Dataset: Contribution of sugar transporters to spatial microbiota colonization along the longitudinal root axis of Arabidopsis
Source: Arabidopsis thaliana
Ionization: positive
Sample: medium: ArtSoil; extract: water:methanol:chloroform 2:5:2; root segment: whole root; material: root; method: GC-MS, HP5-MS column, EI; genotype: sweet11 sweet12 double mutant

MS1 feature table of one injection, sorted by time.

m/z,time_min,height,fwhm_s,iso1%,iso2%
333.1,13.04,1.2e4,2,35,19
191.1,13.04,9.3e3,2,22,-
129.0,13.04,8.6e3,2,-,-
189.0,13.04,7.5e3,2,-,-
143.0,13.04,3.6e3,2,-,-
243.1,13.04,3.5e3,3,-,-
161.0,13.04,2.7e3,1,-,-
171.0,13.04,2.4e3,2,-,-
260.1,13.05,1.4e4,2,24,10
128.0,13.05,4.4e3,2,-,-
242.2,13.06,8.6e3,2,-,-
70.0,13.06,3.6e3,3,-,-
146.1,13.06,2.5e3,9,-,-
295.1,13.07,6.2e3,2,32,17
221.1,13.07,1.5e4,2,-,-
207.0,13.07,6.7e3,2,25,21
222.1,13.07,4.5e3,2,-,-
281.0,13.08,4.5e3,2,33,13
369.1,13.08,2.6e3,2,-,-
341.0,13.08,2.5e3,2,37,-
319.1,13.08,3.0e3,2,-,-
173.1,13.09,3.1e3,2,-,-
156.0,13.09,3.9e3,3,-,-
269.1,13.10,2.2e3,2,-,-
197.1,13.13,4.1e3,2,22,-
212.1,13.13,2.2e3,3,-,-
416.1,13.18,2.3e3,2,36,26
299.0,13.22,4.0e3,1,31,-
304.1,13.25,5.4e3,2,-,-
157.1,13.25,1.5e4,2,-,-
188.1,13.25,9.1e3,2,-,-
211.1,13.25,6.6e3,1,-,-
345.1,13.25,6.1e3,2,-,-
72.1,13.25,6.0e3,2,-,-
113.0,13.25,5.8e3,2,-,-
245.1,13.25,5.5e3,2,-,-
115.0,13.25,4.7e3,2,-,-
200.1,13.25,4.5e3,3,-,-
158.0,13.25,3.8e3,2,-,-
202.1,13.25,3.5e3,2,-,-
135.0,13.25,3.0e3,2,-,-
231.1,13.25,2.9e3,2,-,-
142.0,13.25,2.9e3,3,-,-
201.0,13.25,2.7e3,3,-,-
84.0,13.25,2.5e3,3,-,-
255.1,13.25,2.4e3,2,-,-
112.0,13.25,2.4e3,2,-,-
331.1,13.25,2.3e3,2,-,-
271.2,13.25,2.2e3,2,-,-
260.1,13.25,2.1e3,2,-,-
332.2,13.26,1.8e4,2,-,-
243.1,13.26,1.8e4,2,-,-
131.0,13.26,1.8e4,2,-,-
216.1,13.26,1.5e4,2,-,-
190.0,13.26,1.4e4,2,-,-
126.0,13.26,1.2e4,2,-,-
333.1,13.26,7.2e3,2,-,-
344.1,13.26,7.1e3,2,-,-
139.0,13.26,5.6e3,2,-,-
230.1,13.26,5.1e3,2,-,-
305.1,13.26,5.0e3,2,-,-
143.0,13.26,4.6e3,2,-,-
132.0,13.26,4.6e3,2,-,-
329.1,13.26,4.4e3,2,-,-
301.1,13.26,4.2e3,1,-,-
145.0,13.26,4.2e3,2,-,-
172.0,13.26,3.9e3,3,-,-
163.0,13.26,3.5e3,2,19,-
419.2,13.26,3.4e3,2,40,25
161.0,13.26,3.2e3,2,-,-
214.1,13.26,3.2e3,3,-,-
114.1,13.26,3.0e3,2,-,-
346.1,13.26,2.6e3,2,-,-
87.0,13.26,2.5e3,3,-,-
434.2,13.26,2.4e3,2,-,-
292.1,13.26,2.4e3,2,-,-
130.0,13.26,1.3e4,3,-,-
101.0,13.26,1.2e4,2,-,-
221.1,13.26,8.2e3,2,24,16
306.1,13.26,6.8e3,2,-,-
116.0,13.26,6.5e3,2,-,-
291.1,13.26,6.1e3,2,-,-
422.2,13.26,6.0e3,2,43,24
244.1,13.26,6.0e3,2,-,-
89.0,13.26,5.5e3,2,-,-
154.0,13.26,4.0e3,2,-,-
177.0,13.26,3.1e3,2,22,-
334.1,13.26,3.0e3,2,30,-
215.1,13.26,2.7e3,2,-,-
395.2,13.26,2.6e3,2,-,-
159.0,13.26,2.3e3,2,-,-
146.1,13.26,1.2e4,3,-,-
153.0,13.26,2.7e3,2,-,-
171.0,13.27,1.3e4,2,-,-
102.0,13.27,4.9e3,2,-,-
160.0,13.27,2.9e3,3,-,-
99.0,13.27,2.2e3,4,-,-
91.0,13.27,2.1e3,3,-,-
86.0,13.28,2.1e3,3,-,-
85.0,13.29,3.0e3,4,-,-
